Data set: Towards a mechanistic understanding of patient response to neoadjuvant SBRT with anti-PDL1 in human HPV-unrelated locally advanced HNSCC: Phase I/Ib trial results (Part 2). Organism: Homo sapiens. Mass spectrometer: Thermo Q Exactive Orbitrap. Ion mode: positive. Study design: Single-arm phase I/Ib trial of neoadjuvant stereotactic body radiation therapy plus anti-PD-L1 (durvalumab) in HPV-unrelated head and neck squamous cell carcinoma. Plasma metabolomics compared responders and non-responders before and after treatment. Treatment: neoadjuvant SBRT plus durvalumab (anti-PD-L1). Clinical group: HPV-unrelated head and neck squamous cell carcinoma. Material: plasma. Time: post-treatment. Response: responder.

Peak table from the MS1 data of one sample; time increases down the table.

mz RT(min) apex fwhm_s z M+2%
365.105 0.67 2.1e5 1 - -
157.061 0.67 1.4e5 3 - -
127.039 0.67 1.4e5 3 - -
418.998 0.67 3.7e5 1 - -
390.991 0.67 3.3e5 1 - -
381.026 0.67 2.7e5 1 - -
279.055 0.67 2.3e5 2 - -
314.095 0.67 1.1e5 4 - -
623.143 0.68 3.7e5 2 - -
179.048 0.68 3.7e5 2 - -
369.009 0.68 3.6e5 3 - -
141.066 0.68 2.8e5 2 - -
348.070 0.68 2.6e5 2 - -
138.053 0.68 2.6e5 2 - -
483.130 0.68 2.2e5 2 - -
921.242 0.68 2.2e5 1 - -
479.002 0.68 2.2e5 3 - -
321.202 0.68 1.8e5 2 - -
174.112 0.68 1.7e5 2 - -
255.037 0.68 1.6e5 2 - -
131.118 0.68 1.6e5 1 - -
96.044 0.68 1.2e5 3 - -
176.128 0.68 3.5e5 2 - -
286.142 0.68 3.4e5 1 - -
153.066 0.68 3.3e5 1 - -
202.118 0.68 3.3e5 1 - -
123.055 0.68 3.1e5 2 - -
104.053 0.68 2.8e5 1 - -
267.058 0.68 2.8e5 1 - -
263.123 0.68 2.8e5 2 - -
170.033 0.68 2.7e5 2 - -
173.092 0.68 2.4e5 3 - -
529.088 0.68 2.4e5 1 - -
310.976 0.68 2.4e5 2 - -
162.076 0.68 2.1e5 2 - -
329.095 0.68 2.1e5 1 - -
263.087 0.68 2.0e5 2 - -
163.123 0.68 1.8e5 1 - -
81.053 0.68 1.8e5 3 - -
180.087 0.68 1.8e5 3 - -
